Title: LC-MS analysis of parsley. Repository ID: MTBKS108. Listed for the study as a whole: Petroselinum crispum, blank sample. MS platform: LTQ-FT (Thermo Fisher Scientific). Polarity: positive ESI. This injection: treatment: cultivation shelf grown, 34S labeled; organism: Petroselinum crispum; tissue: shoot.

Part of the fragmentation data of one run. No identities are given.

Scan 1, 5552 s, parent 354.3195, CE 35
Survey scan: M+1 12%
[
	313.302/1.00
	331.026/0.51
	336.253/0.17
	295.259/0.07
]

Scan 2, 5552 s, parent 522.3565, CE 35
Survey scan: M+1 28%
[
	506.453/1.00
	505.430/0.59
	184.081/0.26
	185.063/0.17
	186.170/0.05
]

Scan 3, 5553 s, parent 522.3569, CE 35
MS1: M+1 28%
[
	504.454/1.00
	184.000/0.32
]

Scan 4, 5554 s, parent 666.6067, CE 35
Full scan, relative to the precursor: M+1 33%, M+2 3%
[
	648.586/1.00
	657.281/0.33
	649.428/0.29
	535.246/0.19
	280.263/0.17
	556.487/0.17
	555.480/0.17
	412.478/0.16
	322.739/0.15
	621.344/0.15
	391.922/0.14
	214.762/0.13
	500.394/0.13
	584.403/0.12
	595.063/0.11
	516.058/0.11
	567.802/0.11
	443.520/0.10
	300.203/0.10
	609.509/0.10
	592.063/0.10
	644.775/0.09
	607.446/0.09
	363.105/0.09
	608.872/0.09
	610.230/0.08
	547.270/0.07
	526.889/0.05
]

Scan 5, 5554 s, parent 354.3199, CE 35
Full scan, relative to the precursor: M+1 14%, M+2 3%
[
	313.305/1.00
	331.171/0.51
	336.341/0.14
	295.226/0.05
]

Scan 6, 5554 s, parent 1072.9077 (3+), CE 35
[
	1056.877/1.00
	1085.760/0.91
	960.542/0.90
	1056.140/0.82
	581.425/0.69
	820.335/0.67
	928.147/0.66
	778.634/0.66
	536.250/0.62
	414.386/0.59
	776.356/0.56
	816.583/0.45
	868.523/0.45
	1474.401/0.42
	799.567/0.39
	457.608/0.38
	1038.784/0.38
	840.616/0.37
	1010.729/0.35
	659.461/0.35
	1045.128/0.31
	918.531/0.28
	892.442/0.24
]

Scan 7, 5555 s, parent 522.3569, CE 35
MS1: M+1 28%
[
	506.546/1.00
	505.465/0.65
	184.031/0.27
	185.149/0.10
	186.144/0.06
	482.967/0.05
	504.531/0.04
]

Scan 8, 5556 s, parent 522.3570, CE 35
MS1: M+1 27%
[
	505.412/1.00
	504.427/0.51
	184.052/0.47
	185.031/0.08
]

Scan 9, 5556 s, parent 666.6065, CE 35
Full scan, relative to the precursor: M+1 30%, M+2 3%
[
	609.983/1.00
	643.659/0.62
	650.104/0.58
	608.560/0.54
	623.266/0.48
	443.380/0.48
	287.341/0.45
	567.894/0.43
	634.321/0.43
	381.432/0.39
	473.365/0.37
	516.477/0.37
	620.210/0.37
	520.237/0.34
	631.416/0.34
	485.283/0.34
	554.285/0.34
	515.421/0.31
	613.922/0.28
	460.317/0.28
	331.365/0.28
	375.301/0.28
	479.303/0.25
	648.852/0.23
	355.234/0.23
]

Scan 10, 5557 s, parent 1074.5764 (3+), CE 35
[
	798.587/1.00
	382.136/0.90
	1367.698/0.71
	505.241/0.69
	963.329/0.68
	836.670/0.66
	1034.629/0.65
	688.275/0.62
	1357.045/0.59
	1085.470/0.56
	1453.785/0.56
	1474.970/0.56
	1365.170/0.53
	796.552/0.53
	569.526/0.52
	1394.033/0.50
	1257.937/0.46
	1273.107/0.45
	1055.750/0.43
	1037.929/0.40
	1039.267/0.40
	766.612/0.40
	1016.689/0.40
	1056.907/0.40
	986.663/0.36
	846.852/0.36
	470.450/0.36
	1473.839/0.33
]

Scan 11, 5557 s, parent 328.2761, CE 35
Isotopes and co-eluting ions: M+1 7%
[
	310.229/1.00
	309.233/0.45
	250.286/0.06
	249.244/0.06
	129.020/0.05
	143.062/0.05
	228.157/0.05
	282.268/0.04
	291.308/0.04
]

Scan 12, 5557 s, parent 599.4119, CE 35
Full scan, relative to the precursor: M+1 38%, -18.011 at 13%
[
	507.486/1.00
	581.460/0.96
	221.170/0.29
	563.553/0.21
	377.452/0.12
	209.040/0.10
	590.193/0.08
	317.210/0.07
	387.163/0.07
	247.236/0.07
	349.057/0.07
	361.319/0.06
	281.277/0.06
	570.588/0.06
	419.414/0.05
	211.162/0.05
	584.462/0.05
	345.337/0.05
	385.690/0.05
	523.561/0.05
	301.079/0.05
	315.234/0.04
	443.486/0.04
	397.227/0.04
	364.431/0.04
	518.253/0.04
	447.051/0.04
]

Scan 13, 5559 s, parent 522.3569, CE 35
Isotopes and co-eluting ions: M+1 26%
[
	504.466/1.00
	505.425/0.71
	183.990/0.49
	185.113/0.05
]

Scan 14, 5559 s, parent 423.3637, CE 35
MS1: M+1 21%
[
	405.299/1.00
	203.241/0.38
	189.134/0.21
	233.156/0.19
	217.144/0.16
	247.234/0.15
	215.166/0.11
	313.196/0.10
	271.331/0.09
	353.302/0.08
	285.172/0.08
	219.205/0.08
	149.009/0.08
	295.192/0.08
	245.306/0.07
	201.082/0.07
	133.076/0.07
	287.358/0.07
	205.250/0.07
	174.968/0.07
	161.089/0.07
	289.163/0.06
	327.184/0.06
	367.392/0.06
	387.432/0.05
	259.326/0.05
	159.135/0.05
	146.971/0.05
]

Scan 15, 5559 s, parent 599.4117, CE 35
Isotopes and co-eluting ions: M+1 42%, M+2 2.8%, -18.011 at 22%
[
	581.511/1.00
	507.365/0.91
	221.092/0.36
	563.473/0.30
	441.399/0.10
	233.207/0.08
	511.480/0.07
	369.284/0.07
	265.084/0.07
	207.150/0.07
	427.355/0.07
	377.287/0.07
	364.410/0.06
	325.031/0.06
	471.244/0.06
	305.171/0.06
	525.219/0.05
	401.251/0.05
	451.459/0.05
	433.673/0.05
	420.231/0.05
	494.312/0.04
]

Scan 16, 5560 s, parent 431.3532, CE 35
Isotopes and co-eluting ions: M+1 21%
[
	167.058/1.00
	413.378/0.59
	207.153/0.22
	403.407/0.16
	385.187/0.11
	165.005/0.10
	151.140/0.09
	181.151/0.08
	263.251/0.08
	193.222/0.07
	191.202/0.07
	221.220/0.06
	217.096/0.06
	395.400/0.06
	277.274/0.06
	177.161/0.05
	386.329/0.05
	203.135/0.05
	179.077/0.05
	311.249/0.05
	231.057/0.04
]

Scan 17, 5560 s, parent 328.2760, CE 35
[
	310.306/1.00
	309.242/0.29
	282.204/0.07
	249.256/0.06
	213.021/0.05
	142.923/0.05
	250.304/0.05
	214.163/0.05
]

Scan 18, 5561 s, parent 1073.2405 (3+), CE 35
[
	910.211/1.00
	1057.073/0.39
	1293.283/0.38
	1365.567/0.36
	843.101/0.35
	1322.585/0.33
	1032.047/0.30
	1139.623/0.28
	1294.038/0.27
	1234.474/0.27
	1028.811/0.25
	1235.675/0.20
	1213.106/0.17
	1788.090/0.17
	1062.776/0.15
	942.722/0.15
	809.413/0.14
	701.115/0.14
	1336.978/0.14
	1595.088/0.14
	1008.352/0.14
	853.616/0.13
	790.045/0.13
	1043.351/0.12
	1691.893/0.12
	322.291/0.12
	567.345/0.12
	764.139/0.11
]

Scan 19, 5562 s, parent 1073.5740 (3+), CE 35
[
	1000.555/1.00
	1256.484/0.83
	1350.457/0.70
	1406.229/0.66
	962.220/0.62
	934.067/0.60
	1033.369/0.55
	1092.705/0.43
	909.304/0.42
	1221.106/0.41
	884.621/0.40
	1355.299/0.38
	1471.028/0.37
	1128.386/0.36
	1217.469/0.35
	1054.855/0.34
	1023.252/0.33
	1235.123/0.32
	1449.543/0.29
	1293.359/0.29
	1407.220/0.26
	909.997/0.25
	774.600/0.25
	1322.388/0.24
	906.492/0.23
	1056.001/0.22
	1514.633/0.21
	675.707/0.20
]

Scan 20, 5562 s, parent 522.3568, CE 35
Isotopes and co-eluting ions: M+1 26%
[
	504.427/1.00
	505.497/0.81
	184.062/0.51
	185.007/0.05
]

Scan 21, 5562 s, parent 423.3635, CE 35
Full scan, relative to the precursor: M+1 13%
[
	405.385/1.00
	203.176/0.29
	189.078/0.22
	233.177/0.14
	247.150/0.13
	285.181/0.12
	201.252/0.11
	217.261/0.11
	327.329/0.10
	215.142/0.10
	159.114/0.10
	353.368/0.09
	205.144/0.09
	231.253/0.08
	191.185/0.07
	137.036/0.07
	321.264/0.07
	149.103/0.06
	367.240/0.06
	271.159/0.06
	187.130/0.06
	175.071/0.06
	132.997/0.06
	219.181/0.05
	243.217/0.05
	381.380/0.05
	351.389/0.05
	273.299/0.05
]

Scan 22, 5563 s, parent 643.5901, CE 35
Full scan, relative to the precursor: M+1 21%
[
	625.493/1.00
	597.020/0.33
	473.349/0.23
	411.185/0.21
	506.468/0.16
	455.793/0.15
	534.297/0.14
	607.433/0.13
	531.049/0.12
	471.126/0.12
	470.204/0.12
	513.264/0.10
	525.556/0.10
	583.594/0.10
	616.174/0.10
	364.169/0.10
	576.388/0.10
	620.959/0.10
	567.531/0.10
	488.460/0.10
	293.201/0.09
	371.975/0.09
	581.949/0.08
	578.513/0.08
	349.278/0.08
	619.773/0.08
	405.173/0.07
	608.127/0.07
]

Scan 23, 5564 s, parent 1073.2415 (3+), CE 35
[
	1235.488/1.00
	909.448/0.85
	1293.338/0.84
	1261.277/0.45
	1705.919/0.43
	1249.404/0.39
	853.491/0.35
	1162.916/0.34
	885.062/0.32
	1217.484/0.27
	1000.757/0.25
	1055.787/0.25
	874.140/0.24
	1470.853/0.24
	1237.261/0.24
	845.939/0.24
	860.025/0.23
	1962.568/0.23
	1322.303/0.23
	796.627/0.21
	1755.054/0.21
	1521.773/0.20
	1348.591/0.20
	793.434/0.18
	1301.567/0.18
	1357.594/0.18
	1349.797/0.17
	1768.247/0.16
]

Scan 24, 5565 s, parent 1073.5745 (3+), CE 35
[
	1033.397/1.00
	1093.003/0.90
	1471.233/0.81
	1104.335/0.58
	1449.346/0.53
	1256.666/0.49
	934.063/0.48
	1029.056/0.47
	1000.658/0.46
	1217.314/0.46
	1322.775/0.45
	910.045/0.44
	1032.635/0.39
	1220.908/0.37
	1350.498/0.36
	687.121/0.35
	1261.374/0.35
	1221.603/0.34
	1057.042/0.34
	1055.496/0.31
	776.289/0.29
	1128.469/0.27
	1421.156/0.27
	1010.055/0.25
	991.455/0.25
	1472.020/0.24
	962.500/0.23
	909.277/0.22
]

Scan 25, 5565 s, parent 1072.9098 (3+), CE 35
[
	910.036/1.00
	1210.693/0.67
	1255.811/0.63
	1056.161/0.63
	1293.354/0.62
	1357.800/0.53
	1054.690/0.50
	1235.162/0.46
	845.997/0.45
	779.120/0.44
	1236.014/0.35
	1346.834/0.34
	1348.422/0.32
	815.692/0.28
	1531.733/0.28
	857.527/0.25
	658.512/0.24
	909.429/0.24
	1295.538/0.24
	853.057/0.22
	1556.891/0.22
	960.694/0.21
	1890.233/0.20
	968.959/0.20
	1036.565/0.20
	1322.651/0.18
	1310.853/0.18
	1777.419/0.18
]

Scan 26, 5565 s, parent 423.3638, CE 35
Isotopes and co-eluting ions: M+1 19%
[
	405.409/1.00
	203.159/0.23
	189.118/0.18
	215.126/0.13
	217.159/0.13
	205.208/0.12
	247.236/0.11
	233.166/0.10
	367.421/0.09
	201.154/0.09
	219.218/0.09
	285.307/0.08
	161.005/0.07
	163.127/0.06
	147.033/0.06
	190.989/0.06
	339.364/0.06
	175.063/0.06
	299.193/0.05
	231.269/0.05
	287.291/0.05
	269.316/0.05
	275.299/0.05
	273.191/0.04
	159.043/0.04
	271.300/0.04
	149.134/0.04
]

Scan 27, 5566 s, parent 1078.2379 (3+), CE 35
[
	1046.810/1.00
	831.091/0.75
	1015.432/0.57
	928.326/0.44
	874.071/0.44
	1052.977/0.43
	704.029/0.35
	1407.285/0.35
	341.123/0.31
	1246.969/0.29
	711.101/0.26
	944.156/0.24
	697.286/0.24
	1695.475/0.24
	791.290/0.24
	1154.578/0.24
	1022.017/0.20
	1818.472/0.20
	1016.487/0.18
	1092.123/0.18
	1001.725/0.18
	687.317/0.15
]

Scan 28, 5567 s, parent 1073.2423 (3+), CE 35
[
	909.906/1.00
	1235.178/0.85
	1293.833/0.65
	1736.044/0.38
	1293.092/0.35
	1235.966/0.28
	1000.173/0.27
	843.260/0.22
	1215.217/0.20
	776.557/0.18
	1054.616/0.17
	1033.571/0.17
	1261.117/0.16
	1392.388/0.16
	1226.564/0.15
	1128.060/0.15
	1248.116/0.14
	1356.718/0.13
	945.764/0.12
	960.620/0.12
	598.690/0.12
	1216.776/0.11
	1018.081/0.11
	1322.464/0.11
	1447.761/0.10
	1002.361/0.10
	1921.338/0.10
	1788.343/0.10
]

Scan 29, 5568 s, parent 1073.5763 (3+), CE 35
[
	909.833/1.00
	1293.782/0.97
	1221.309/0.95
	1257.230/0.84
	1471.282/0.57
	1000.490/0.53
	776.178/0.46
	1260.520/0.44
	910.629/0.43
	884.745/0.38
	1236.017/0.34
	774.504/0.32
	934.285/0.32
	1600.970/0.31
	964.604/0.30
	1350.494/0.30
	1294.454/0.28
	962.387/0.28
	1471.957/0.28
	960.731/0.28
	1092.365/0.27
	1449.551/0.27
	1262.051/0.24
	528.873/0.23
	1033.187/0.21
	1056.934/0.21
	1515.425/0.20
	1599.746/0.20
]

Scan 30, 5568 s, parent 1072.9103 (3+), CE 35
[
	1293.289/1.00
	1236.970/0.42
	1026.531/0.41
	1235.246/0.39
	409.504/0.39
	1054.643/0.37
	1248.061/0.35
	1493.309/0.32
	1260.581/0.30
	1322.279/0.29
	1752.879/0.29
	641.325/0.28
	845.922/0.27
	675.762/0.27
	1621.648/0.27
	943.396/0.25
	910.387/0.25
	1151.337/0.24
	1055.418/0.24
	1505.661/0.22
	1000.624/0.22
	1504.629/0.21
	1108.307/0.21
	1557.336/0.19
	1211.493/0.19
	1581.463/0.19
	1540.505/0.19
	1382.668/0.18
]

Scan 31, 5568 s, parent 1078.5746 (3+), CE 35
[
	791.955/1.00
	573.827/0.87
	1091.813/0.83
	862.340/0.77
	1365.297/0.66
	1220.954/0.62
	1034.183/0.60
	1371.843/0.60
	896.086/0.53
	1045.692/0.52
	1056.793/0.49
	638.738/0.46
	1965.878/0.45
	1255.950/0.42
	1373.455/0.42
	497.347/0.39
	998.410/0.39
	934.219/0.36
	952.569/0.35
	1479.047/0.35
	1668.929/0.25
]

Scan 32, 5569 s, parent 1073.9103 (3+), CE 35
[
	1221.868/1.00
	1257.229/0.82
	1033.398/0.79
	934.899/0.72
	1092.946/0.70
	1471.717/0.66
	884.929/0.64
	1351.533/0.64
	1221.160/0.59
	962.298/0.49
	1237.824/0.48
	1406.849/0.47
	1217.219/0.40
	1406.159/0.39
	1350.344/0.37
	1218.570/0.34
	991.904/0.33
	774.353/0.32
	1156.261/0.30
	1057.643/0.27
	1357.348/0.27
	909.603/0.26
	1294.090/0.26
	508.426/0.24
	505.370/0.24
	1055.886/0.24
	1472.695/0.23
	1147.869/0.23
]

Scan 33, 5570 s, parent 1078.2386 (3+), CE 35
[
	1059.968/1.00
	1060.700/0.57
	934.631/0.56
	1256.281/0.42
	1487.579/0.41
	1120.188/0.40
	1027.850/0.35
	1164.954/0.28
	1312.768/0.28
	685.342/0.27
	1061.820/0.27
	822.511/0.25
	1257.373/0.25
	1000.707/0.24
	909.412/0.21
	850.757/0.21
	1145.402/0.21
	721.234/0.18
	976.762/0.18
	990.402/0.18
	793.438/0.16
	1057.293/0.16
	662.580/0.16
	961.867/0.13
	801.678/0.12
	1301.270/0.12
	1222.087/0.09
]

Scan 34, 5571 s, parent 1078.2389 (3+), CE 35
[
	1366.377/1.00
	933.961/0.81
	1221.004/0.68
	1233.311/0.53
	1356.319/0.38
	1000.878/0.38
	1080.056/0.38
	572.407/0.34
	1357.394/0.34
	675.461/0.32
	1407.231/0.32
	1406.412/0.32
	792.401/0.31
	1314.271/0.31
	1048.380/0.31
	1257.077/0.30
	1171.575/0.30
	1563.898/0.30
	1034.233/0.26
	996.458/0.25
	703.407/0.24
	672.911/0.24
	1219.642/0.23
	432.375/0.23
	1058.512/0.23
	1765.755/0.21
	1120.063/0.21
	1045.960/0.21
]

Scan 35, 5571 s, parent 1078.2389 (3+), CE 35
[
	928.663/1.00
	1118.130/0.73
	1049.446/0.58
	1562.578/0.56
	1100.713/0.56
	1032.265/0.50
	1357.475/0.47
	546.860/0.45
	823.592/0.40
	790.119/0.37
	949.392/0.37
	999.462/0.34
	1228.554/0.31
	373.407/0.28
	521.269/0.22
]

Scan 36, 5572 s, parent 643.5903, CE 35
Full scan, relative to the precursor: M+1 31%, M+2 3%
[
	625.729/1.00
	625.066/0.85
	599.497/0.26
	589.215/0.19
	553.656/0.18
	582.983/0.16
	531.678/0.16
	335.348/0.16
	620.613/0.16
	341.343/0.15
	371.908/0.14
	566.204/0.14
	359.129/0.14
	229.221/0.13
	353.411/0.12
	634.369/0.12
	474.228/0.12
	509.475/0.12
	601.316/0.12
	607.723/0.10
	545.637/0.09
	573.385/0.09
	611.589/0.09
	571.706/0.09
	519.128/0.08
	449.456/0.07
]

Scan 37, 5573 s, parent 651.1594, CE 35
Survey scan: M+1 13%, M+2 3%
[
	271.090/1.00
	519.234/0.63
	565.163/0.07
	433.169/0.05
]

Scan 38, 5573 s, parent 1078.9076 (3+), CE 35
[
	1233.612/1.00
	1049.288/0.99
	992.245/0.93
	1057.032/0.89
	1479.148/0.79
	1279.690/0.75
	675.639/0.71
	834.749/0.59
	1470.436/0.57
	1221.605/0.56
	662.787/0.53
	1400.914/0.47
	998.646/0.46
	934.290/0.44
	1126.950/0.43
	1465.531/0.42
	1357.382/0.41
	1941.426/0.40
	432.511/0.34
	1366.504/0.32
	878.684/0.32
	792.761/0.30
	711.027/0.30
	774.729/0.26
	703.176/0.26
	676.534/0.26
	1837.619/0.26
	521.340/0.25
]

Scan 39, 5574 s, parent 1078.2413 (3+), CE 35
[
	1060.440/1.00
	1220.402/0.97
	1216.807/0.77
	949.508/0.76
	1034.012/0.76
	313.500/0.67
	497.690/0.67
	675.571/0.58
	1016.475/0.58
	1475.888/0.58
	506.533/0.53
	415.256/0.53
	1234.429/0.48
	538.285/0.48
	467.108/0.48
	871.405/0.44
	999.413/0.43
	824.897/0.39
	767.513/0.34
]

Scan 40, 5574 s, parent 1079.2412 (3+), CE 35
[
	1049.491/1.00
	1221.717/0.89
	1367.686/0.64
	934.279/0.52
	1128.314/0.49
	675.547/0.46
	1479.394/0.45
	1233.366/0.39
	1057.316/0.35
	1001.158/0.30
	1060.723/0.28
	1257.011/0.28
	1357.032/0.28
	1366.497/0.27
	1466.369/0.26
	1000.441/0.23
	1232.598/0.23
	1480.032/0.23
	703.000/0.22
	1121.404/0.21
	1373.171/0.20
	885.677/0.19
	1257.683/0.18
	1050.604/0.18
	1564.622/0.18
	1291.748/0.17
	736.631/0.16
	1222.622/0.15
]

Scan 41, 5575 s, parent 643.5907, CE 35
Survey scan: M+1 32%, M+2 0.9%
[
	625.425/1.00
	490.052/0.43
	626.447/0.34
	545.042/0.26
	602.142/0.23
	349.388/0.20
	616.604/0.20
	597.176/0.19
	330.943/0.19
	487.178/0.17
	529.496/0.17
	603.523/0.16
	499.472/0.15
	474.401/0.15
	471.372/0.15
	433.317/0.14
	585.983/0.14
	607.741/0.14
	397.446/0.14
	485.563/0.13
	445.508/0.12
	576.449/0.12
	225.224/0.12
	583.540/0.12
	429.166/0.12
	629.398/0.12
	294.334/0.11
	324.912/0.09
]

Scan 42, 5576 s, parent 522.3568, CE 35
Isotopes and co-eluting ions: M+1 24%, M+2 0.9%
[
	504.435/1.00
	184.034/0.34
]

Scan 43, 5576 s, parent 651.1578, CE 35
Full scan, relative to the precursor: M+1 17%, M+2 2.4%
[
	271.063/1.00
	519.199/0.70
	565.129/0.06
	433.141/0.04
]

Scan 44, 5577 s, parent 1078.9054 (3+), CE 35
[
	1221.225/1.00
	792.032/0.85
	1000.849/0.79
	1366.486/0.75
	934.299/0.66
	1256.893/0.61
	867.849/0.57
	1060.359/0.56
	872.768/0.56
	925.156/0.56
	721.272/0.46
	1509.296/0.40
	1233.163/0.38
	1373.127/0.38
	990.552/0.33
	1018.617/0.32
	1304.286/0.30
	710.371/0.30
	1005.738/0.29
	1356.900/0.25
	1234.686/0.25
	1522.892/0.25
	1057.351/0.24
	1466.167/0.23
	1580.979/0.23
	1547.293/0.23
	884.793/0.23
	1996.547/0.22
]

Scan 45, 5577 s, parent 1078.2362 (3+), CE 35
[
	1047.316/1.00
	996.167/0.80
	999.534/0.59
	1031.859/0.56
	989.370/0.55
	1233.527/0.52
	976.500/0.48
	936.177/0.46
	1049.528/0.46
	790.241/0.43
	1000.230/0.43
	1463.851/0.43
	830.451/0.39
	1054.761/0.39
	758.298/0.33
	875.714/0.30
	1060.269/0.30
]

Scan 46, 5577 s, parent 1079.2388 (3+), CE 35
[
	1001.073/1.00
	1221.601/0.90
	1479.742/0.89
	1366.404/0.59
	1552.317/0.58
	1373.059/0.54
	1049.306/0.54
	1257.161/0.41
	1128.331/0.35
	819.125/0.35
	1084.363/0.29
	589.907/0.28
	608.386/0.28
	1406.808/0.26
	1398.400/0.26
	934.703/0.25
	955.967/0.25
	1868.112/0.23
	828.737/0.21
	1696.920/0.21
	918.167/0.21
	1313.667/0.20
	1669.042/0.18
	792.743/0.18
	1564.345/0.18
	629.592/0.17
	820.487/0.16
	703.254/0.16
]

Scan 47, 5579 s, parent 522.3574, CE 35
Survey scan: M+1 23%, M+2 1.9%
[
	504.426/1.00
	184.045/0.25
]

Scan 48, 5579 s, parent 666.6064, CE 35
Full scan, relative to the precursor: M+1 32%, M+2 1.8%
[
	648.654/1.00
	494.528/0.88
	649.756/0.58
	554.420/0.41
	535.228/0.39
	453.073/0.32
	621.707/0.27
	603.583/0.23
	619.688/0.23
	392.667/0.22
	609.510/0.22
	497.454/0.22
	630.323/0.22
	625.542/0.21
	606.382/0.21
	610.308/0.19
	501.806/0.19
	297.244/0.18
	256.998/0.17
	638.465/0.17
	633.738/0.16
	490.677/0.15
	358.893/0.15
	493.499/0.15
	617.456/0.15
	613.300/0.15
	607.080/0.14
	620.630/0.14
]

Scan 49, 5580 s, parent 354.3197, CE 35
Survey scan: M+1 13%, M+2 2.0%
[
	313.216/1.00
	331.099/0.46
	336.352/0.10
	295.186/0.06
	326.387/0.05
]

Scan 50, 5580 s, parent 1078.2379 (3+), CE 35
[
	1221.506/1.00
	934.497/0.94
	1049.474/0.59
	1233.351/0.57
	1028.926/0.46
	1257.234/0.46
	1406.781/0.45
	1366.537/0.39
	838.767/0.36
	490.390/0.33
	991.287/0.23
	1230.938/0.23
	1093.719/0.22
	992.128/0.22
	1002.402/0.21
	1146.714/0.19
	694.592/0.19
	881.723/0.18
	884.331/0.17
	944.386/0.16
	898.526/0.16
	1523.140/0.15
	1222.342/0.15
	1234.636/0.15
	1128.702/0.15
	1357.902/0.14
	955.333/0.14
	703.238/0.13
]

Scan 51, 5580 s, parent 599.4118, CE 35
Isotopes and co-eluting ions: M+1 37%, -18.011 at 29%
[
	581.392/1.00
	507.509/0.54
	221.186/0.14
	563.618/0.12
	553.637/0.10
	525.695/0.09
	377.464/0.08
	247.119/0.07
	506.870/0.06
	391.283/0.06
	539.552/0.05
	207.082/0.05
	389.390/0.05
	354.832/0.04
]
